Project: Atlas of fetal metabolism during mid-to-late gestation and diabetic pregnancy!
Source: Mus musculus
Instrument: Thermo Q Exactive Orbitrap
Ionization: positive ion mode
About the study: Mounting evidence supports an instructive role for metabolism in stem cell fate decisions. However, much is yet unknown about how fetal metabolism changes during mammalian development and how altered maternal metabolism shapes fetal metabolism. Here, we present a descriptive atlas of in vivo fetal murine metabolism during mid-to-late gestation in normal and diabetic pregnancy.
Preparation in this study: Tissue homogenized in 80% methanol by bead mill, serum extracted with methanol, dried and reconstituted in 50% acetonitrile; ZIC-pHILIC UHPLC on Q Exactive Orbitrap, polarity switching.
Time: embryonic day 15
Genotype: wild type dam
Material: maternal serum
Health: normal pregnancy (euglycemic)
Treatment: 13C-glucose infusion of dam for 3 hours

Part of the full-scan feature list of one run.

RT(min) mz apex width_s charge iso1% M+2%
10.37 401.246 1.0e4 63 - - -
10.37 447.036 9.9e3 17 - - -
10.37 157.122 9.3e3 105 - - -
10.37 332.184 9.0e3 74 - - -
10.37 156.101 8.8e3 105 - - -
10.37 139.050 7.0e3 33 - - -
10.37 128.107 7.0e3 99 - - -
10.43 252.976 3.5e5 20 - - -
10.43 137.983 3.0e5 20 - - -
10.43 363.014 1.7e5 13 - - -
10.43 593.001 1.5e5 13 - - -
10.43 230.994 1.4e5 13 - - -
10.43 707.994 1.1e5 13 - - -
10.43 478.008 1.1e5 13 - - -
10.43 367.969 1.0e5 17 - - -
10.43 250.017 8.1e4 13 - - -
10.43 597.956 7.5e4 13 - - -
10.43 482.963 7.2e4 13 - - -
10.43 235.950 6.8e4 20 - - -
10.43 942.937 6.2e4 13 - - -
10.43 712.950 5.7e4 13 - - -
10.43 254.972 2.9e4 17 - - -
10.43 268.950 2.8e4 17 - - -
10.43 469.033 2.8e4 20 - - -
10.43 306.026 2.7e4 17 - - -
10.43 135.023 2.4e4 13 - - -
10.43 947.891 2.2e4 13 - - -
10.43 256.927 2.0e4 26 - - -
10.43 460.991 1.9e4 13 - - -
10.43 717.905 1.8e4 13 - - -
10.43 146.081 1.7e4 112 - - -
10.43 575.984 1.6e4 13 - - -
10.43 139.979 1.6e4 17 - - -
10.43 212.081 1.4e4 36 - - -
10.43 369.965 1.3e4 13 - - -
10.43 452.005 1.2e4 16 - - -
10.43 251.924 1.1e4 13 - - -
10.43 83.086 9.8e3 23 - - -
10.43 103.087 8.3e3 26 - - -
10.43 331.001 6.6e3 16 - - -
10.48 257.931 1.2e5 23 - - -
10.48 371.018 8.3e4 39 1 14 -
10.48 153.957 5.0e4 20 - - -
10.48 602.912 2.4e4 13 - - -
10.48 212.052 1.3e4 26 - - -
10.48 172.096 1.2e4 112 - - -
10.48 212.074 1.2e4 16 - - -
10.48 196.080 9.0e3 46 - - -
10.48 421.320 7.8e3 98 - - -
10.48 201.123 6.3e3 26 - - -
10.53 192.050 7.2e4 16 - - -
10.53 293.045 6.9e4 16 - - -
10.53 158.912 4.3e4 26 - - -
10.53 388.045 3.1e4 33 - - -
10.53 273.906 2.5e4 20 - - -
10.53 354.025 1.8e4 26 - - -
10.53 310.981 1.8e4 20 - - -
10.53 194.138 8.8e3 102 - - -
10.53 212.111 8.7e3 20 - - -
10.59 205.129 1.7e4 16 - - -
10.64 334.964 7.0e4 13 - - -
10.64 331.052 3.5e4 29 - - -
10.64 174.112 1.3e4 112 - - -
10.64 158.096 9.0e3 98 - - -
10.70 509.170 8.3e4 16 1 19 -
10.70 215.050 5.7e4 20 - - -
10.70 76.040 4.7e4 59 - - -
10.70 215.101 4.0e4 10 - - -
10.70 210.095 3.1e4 13 - - -
10.70 122.081 2.9e4 63 - - -
10.70 228.122 2.3e4 94 - - -
10.70 332.053 2.1e4 79 - - -
10.70 392.010 2.1e4 16 - - -
10.70 393.999 2.1e4 16 - - -
10.70 398.954 2.1e4 20 - - -
10.70 214.994 1.9e4 13 - - -
10.70 314.033 1.8e4 16 - - -
10.70 292.992 1.7e4 13 - - -
10.70 236.072 1.5e4 26 - - -
10.70 190.049 1.4e4 109 - - -
10.70 164.128 1.3e4 20 - - -
10.70 622.005 1.3e4 13 - - -
10.70 193.133 1.2e4 102 - - -
10.70 280.161 1.2e4 105 - - -
10.70 240.007 1.1e4 40 - - -
10.70 223.096 1.1e4 109 - - -
10.70 392.286 8.9e3 95 - - -
10.70 262.143 8.5e3 50 - - -
10.70 192.167 7.9e3 60 - - -
10.70 124.023 7.3e3 13 - - -
10.75 104.071 4.1e5 78 1 5 -
10.75 213.070 3.4e5 13 - - -
10.75 408.045 3.2e5 13 - - -
10.75 409.048 2.9e5 13 - - -
10.75 147.028 2.3e5 16 - - -
10.75 268.065 2.0e5 16 - - -
10.75 429.023 1.7e5 16 - - -
10.75 219.029 1.7e5 16 1 20 -
10.75 410.051 1.5e5 13 - - -
10.75 122.027 1.5e5 63 - - -
10.75 194.037 1.3e5 13 - - -
10.75 175.023 1.3e5 16 - - -
10.75 430.027 1.0e5 16 - - -
10.75 175.144 9.9e4 16 - - -
10.75 214.074 9.0e4 13 - - -
10.75 308.090 8.8e4 56 - - -
10.75 431.030 8.0e4 16 - - -
10.75 256.042 7.9e4 16 - - -
10.75 139.002 7.8e4 16 - - -
10.75 411.055 7.8e4 13 1 37 -
10.75 195.041 7.6e4 13 - - -
10.75 120.065 6.9e4 59 - - -
10.75 269.069 6.5e4 16 - - -
10.75 233.999 5.8e4 13 - - -
10.75 266.965 5.7e4 20 - - -
10.75 296.096 5.6e4 16 1 27 -
10.75 148.032 5.5e4 16 - - -
10.75 129.018 5.4e4 16 - - -
10.75 314.053 4.4e4 16 1 34 -
10.75 432.033 4.1e4 16 - - -
10.75 149.035 4.0e4 16 - - -
10.75 409.018 4.0e4 13 - - -
10.75 180.086 3.7e4 53 - - -
10.75 270.072 3.6e4 13 - - -
10.75 196.044 3.4e4 13 - - -
10.75 283.992 3.3e4 20 - - -
10.75 176.027 3.2e4 13 - - -
10.75 257.045 2.9e4 13 - - -
10.75 363.138 2.7e4 13 - - -
10.75 157.013 2.6e4 20 - - -
10.75 433.037 2.6e4 16 - - -
10.75 136.042 2.5e4 29 - - -
10.75 140.005 2.5e4 13 - - -
10.75 351.102 2.5e4 16 - - -
10.75 444.998 2.4e4 20 - - -
10.75 383.216 2.2e4 108 - - -
10.75 288.947 2.2e4 20 - - -
10.75 426.102 2.1e4 20 - - -
10.75 237.195 1.9e4 119 - - -
10.75 177.030 1.9e4 13 - - -
10.75 235.003 1.8e4 16 - - -
10.75 288.037 1.7e4 13 - - -
10.75 269.976 1.6e4 20 - - -
10.75 523.069 1.6e4 13 - - -
10.75 531.153 1.4e4 16 - - -
10.75 238.091 1.4e4 16 - - -
10.75 617.177 1.4e4 39 - - -
10.75 246.133 1.3e4 53 - - -
10.75 643.031 1.3e4 16 - - -
10.75 253.974 1.3e4 30 - - -
10.75 396.965 1.3e4 13 - - -
10.75 176.092 1.2e4 53 - - -
10.75 251.069 1.2e4 16 - - -
10.75 186.106 1.1e4 66 - - -
10.75 148.060 1.1e4 53 - - -
10.75 111.008 1.1e4 13 - - -
10.75 157.097 1.0e4 59 - - -
10.75 189.148 8.4e3 36 - - -
10.75 254.160 8.1e3 20 - - -
10.75 117.102 7.0e3 43 - - -
10.81 252.971 3.8e4 30 - - -
10.81 133.079 3.4e4 20 - - -
10.81 221.149 1.7e4 16 - - -
10.81 446.001 1.4e4 16 - - -
10.81 191.110 1.2e4 59 - - -
10.81 174.127 1.1e4 105 - - -
10.81 548.981 8.7e3 27 - - -
10.86 236.997 1.8e5 40 1 27 17
10.86 213.120 6.5e4 17 - - -
10.86 133.090 1.5e4 13 - - -
10.86 673.227 1.2e4 66 - - -
10.86 448.084 1.1e4 30 - - -
10.86 451.004 1.1e4 23 - - -
10.86 315.067 1.0e4 62 - - -
10.86 254.978 8.0e3 33 - - -
10.92 133.055 9.3e4 13 - - -
10.92 133.113 7.2e4 13 - - -
10.92 133.137 7.1e4 13 - - -
10.92 347.105 7.0e4 20 1 34 25
10.92 116.037 2.4e4 20 - - -
10.92 116.084 2.1e4 17 - - -
10.92 133.107 1.4e4 17 - - -
10.92 133.083 1.3e4 13 - - -
10.92 561.113 1.2e4 13 - - -
10.92 253.046 8.9e3 17 - - -
10.92 350.115 7.6e3 13 - - -
10.92 115.100 7.4e3 17 - - -
10.92 115.095 5.5e3 59 - - -
10.97 344.183 1.2e5 20 1 16 -
10.97 265.186 9.0e4 17 - - -
10.97 134.094 6.5e4 17 - - -
10.97 177.086 4.6e4 20 - - -
10.97 70.066 3.6e4 17 - - -
10.97 171.053 3.2e4 20 - - -
10.97 467.064 2.6e4 17 - - -
10.97 369.086 2.2e4 17 1 35 -
10.97 425.186 1.7e4 17 - - -
10.97 137.110 1.3e4 17 - - -
10.97 119.081 1.2e4 17 - - -
10.97 211.074 9.9e3 17 - - -
10.97 391.068 8.5e3 13 - - -
10.97 205.154 8.0e3 13 - - -
10.97 117.067 7.3e3 17 - - -
10.97 122.060 6.6e3 56 - - -
11.03 133.138 8.3e4 13 - - -
11.03 177.060 7.3e4 17 - - -
11.03 163.107 7.1e4 27 - - -
11.03 133.057 6.9e4 20 - - -
11.03 133.114 5.7e4 17 - - -
11.03 275.037 2.5e4 17 - - -
11.03 253.055 2.4e4 20 - - -
11.03 133.075 1.6e4 20 - - -
11.03 217.053 1.3e4 30 - - -
11.03 185.089 1.2e4 17 - - -
11.03 357.248 1.1e4 24 - - -
11.03 138.052 1.1e4 17 - - -
11.03 337.060 9.1e3 49 - - -
11.03 145.097 8.6e3 31 - - -
11.03 373.013 7.7e3 17 - - -
11.14 258.979 1.7e4 56 - - -
11.14 334.973 1.4e4 44 - - -
11.14 356.955 8.2e3 52 - - -
11.14 201.112 3.7e3 42 - - -
11.20 218.149 1.0e4 21 - - -
11.26 189.134 2.0e5 28 1 7 -
11.26 161.148 1.7e4 28 - - -
11.32 161.121 3.2e4 18 - - -
11.32 161.100 1.4e4 18 - - -
11.38 183.110 3.1e5 18 1 7 -
11.38 205.092 9.4e4 18 1 7 -
11.38 130.086 7.0e4 18 1 8 -
11.38 281.086 6.1e4 18 - - -
11.38 372.215 5.5e4 18 1 16 -
11.38 144.101 3.4e4 21 - - -
11.38 375.136 2.7e4 21 1 34 -
11.38 303.068 2.5e4 18 - - -
11.38 205.118 1.8e4 21 - - -
11.38 199.084 1.7e4 18 - - -
11.38 321.248 1.7e4 14 - - -
11.38 245.084 1.5e4 18 - - -
11.38 359.063 1.1e4 18 - - -
11.38 221.065 1.1e4 18 - - -
11.38 116.107 8.2e3 25 - - -
11.38 397.118 6.5e3 14 - - -
11.38 309.093 6.5e3 32 - - -
11.38 143.117 5.5e3 14 - - -
11.38 186.112 5.1e3 59 - - -
11.38 381.045 5.0e3 14 - - -
11.38 226.106 4.4e3 39 - - -
11.38 172.109 4.4e3 46 - - -
11.38 189.122 4.3e3 46 - - -
11.38 289.149 4.1e3 28 - - -
11.38 236.112 4.0e3 39 - - -
11.38 204.117 4.0e3 28 - - -
11.38 124.039 3.5e3 28 - - -
11.43 162.125 4.4e4 18 - - -
11.43 161.122 3.3e4 18 - - -
11.43 161.184 2.4e4 18 - - -
11.43 161.104 1.8e4 21 - - -
11.43 161.141 1.3e4 14 - - -
11.43 161.114 9.6e3 18 - - -
11.43 188.139 8.3e3 18 - - -
11.43 325.049 6.7e3 14 - - -
11.43 377.061 6.4e3 14 - - -
11.43 330.071 6.3e3 59 - - -
11.43 183.101 6.0e3 56 - - -
11.43 462.144 5.4e3 53 - - -
11.43 164.135 4.5e3 32 - - -
11.43 235.117 4.2e3 45 - - -
11.43 149.059 3.9e3 35 - - -
11.43 137.025 3.4e3 18 - - -
11.43 191.127 3.4e3 21 - - -
11.49 171.171 5.6e3 35 - - -
11.49 157.170 5.5e3 39 - - -
11.49 171.120 4.4e3 42 - - -
11.49 315.148 3.9e3 35 - - -
11.49 181.090 3.9e3 25 - - -
11.49 91.054 3.7e3 28 - - -
11.49 84.045 3.6e3 39 - - -
11.49 89.071 3.5e3 28 - - -
11.55 250.037 5.4e4 21 1 18 -
11.55 193.094 3.3e4 63 - - -
11.55 272.019 1.6e4 18 - - -
11.55 177.102 1.3e4 35 - - -
11.55 354.034 1.3e4 39 - - -
11.55 142.938 9.0e3 49 - - -
11.55 319.160 6.7e3 18 - - -
11.55 212.108 5.4e3 28 - - -
11.55 153.091 5.2e3 49 - - -
11.55 212.074 4.1e3 32 - - -
11.55 378.899 3.9e3 18 - - -
11.55 279.092 3.9e3 39 - - -
11.55 172.169 3.8e3 25 - - -
11.55 286.200 3.7e3 32 - - -
11.61 261.120 1.6e4 82 - - -
11.61 203.150 1.3e4 22 - - -
11.61 262.906 1.2e4 42 - - -
11.61 180.903 1.1e4 39 - - -
11.61 160.075 1.1e4 35 - - -
11.61 300.890 1.0e4 42 - - -
11.61 242.906 9.5e3 35 - - -
11.61 410.030 8.6e3 46 - - -
11.61 375.937 8.4e3 39 - - -
11.61 202.068 7.4e3 35 - - -
11.61 183.974 6.2e3 35 - - -
11.61 353.025 5.7e3 49 - - -
11.61 315.157 4.2e3 14 - - -
11.61 202.107 3.9e3 39 - - -
11.61 83.061 3.5e3 35 - - -
11.67 142.948 1.3e5 46 - - -
11.67 128.953 5.0e4 42 - - -
11.67 164.930 4.9e4 39 - - -
11.67 220.925 3.4e4 42 - - -
11.67 400.886 1.3e4 25 - - -
11.67 396.915 1.3e4 28 - - -
11.67 391.959 1.3e4 35 - - -
11.67 240.924 1.2e4 46 - - -
11.67 297.960 1.2e4 35 - - -
11.67 322.909 1.2e4 25 - - -
11.67 380.893 9.5e3 28 - - -
11.67 402.874 8.6e3 25 - - -
11.67 186.911 6.9e3 28 - - -
11.67 166.974 6.7e3 32 - - -
11.67 274.993 6.4e3 42 - - -
11.67 184.919 6.3e3 32 - - -
11.67 236.898 6.2e3 32 - - -
11.67 351.936 5.6e3 28 - - -
11.67 136.075 5.5e3 53 - - -
11.67 250.993 5.4e3 35 - - -
11.67 216.066 5.2e3 42 - - -
11.67 276.920 5.0e3 39 - - -
11.67 215.076 5.0e3 32 - - -
11.67 251.977 4.9e3 28 - - -
11.67 340.883 4.9e3 32 - - -
11.67 246.921 4.9e3 15 - - -
11.67 370.980 4.7e3 15 - - -
11.67 307.076 4.6e3 18 - - -
11.67 224.127 4.5e3 32 - - -
11.67 434.037 4.4e3 35 - - -
11.67 226.097 4.3e3 42 - - -
11.67 432.886 4.1e3 18 - - -
11.67 300.928 3.7e3 18 - - -
11.73 147.112 3.3e5 11 - - -
11.73 144.927 2.7e4 42 - - -
11.73 256.058 1.9e4 39 - - -
11.73 168.945 1.8e4 35 - - -
11.73 158.922 1.8e4 46 - - -
11.73 197.016 1.4e4 49 - - -
11.73 313.982 1.1e4 35 - - -
11.73 318.937 8.2e3 32 - - -
11.73 198.000 8.1e3 49 - - -
11.73 209.068 7.9e3 35 - - -
11.73 302.916 7.8e3 32 - - -
11.73 212.032 7.7e3 42 - - -
11.73 418.073 7.5e3 14 - - -
11.73 273.959 7.3e3 32 - - -
11.73 324.898 7.0e3 32 - - -
11.73 244.932 6.4e3 18 - - -
11.73 346.980 6.4e3 35 - - -
11.73 280.934 5.6e3 35 - - -
11.73 256.174 5.5e3 56 - - -
11.73 374.902 5.0e3 22 - - -
11.73 140.959 4.6e3 18 - - -
11.73 320.926 4.6e3 32 - - -
11.73 164.920 4.2e3 25 - - -
11.73 404.863 3.8e3 18 - - -
11.73 151.086 3.7e3 25 - - -
11.73 418.891 3.4e3 15 - - -
11.79 154.049 9.2e3 18 - - -
11.85 231.068 3.9e4 14 - - -
11.85 325.159 2.3e4 17 - - -
11.85 413.117 1.5e4 18 - - -
11.85 216.170 9.4e3 14 - - -
11.91 84.081 9.3e4 13 - - -
11.91 284.196 5.9e4 27 - - -
11.91 289.052 5.6e4 40 - - -
11.91 428.274 2.3e4 21 - - -
11.91 212.125 2.1e4 17 - - -
11.91 452.320 1.3e4 17 - - -
11.96 147.134 4.2e5 23 1 19 -
11.96 257.152 2.4e5 24 1 16 -
11.96 147.063 1.8e5 17 - - -
11.96 361.120 4.8e4 30 1 33 -
11.96 375.136 2.7e4 30 - - -
11.96 260.171 2.3e4 17 - - -
11.96 457.139 2.3e4 30 - - -
11.96 345.047 2.3e4 40 - - -
11.96 511.152 1.7e4 26 - - -
12.02 246.180 1.3e5 23 - - -
12.02 267.070 9.8e4 33 - - -
12.02 204.134 4.3e4 20 - - -
12.02 380.180 3.5e4 30 - - -
12.02 505.268 3.2e4 23 - - -
12.02 147.085 3.2e4 27 - - -
12.02 561.256 2.5e4 23 - - -
12.02 311.034 1.7e4 40 - - -
12.02 279.202 1.3e4 17 - - -
12.02 431.010 1.3e4 33 - - -
12.07 129.102 3.5e5 23 1 14 -
12.07 185.068 3.4e5 23 1 7 9
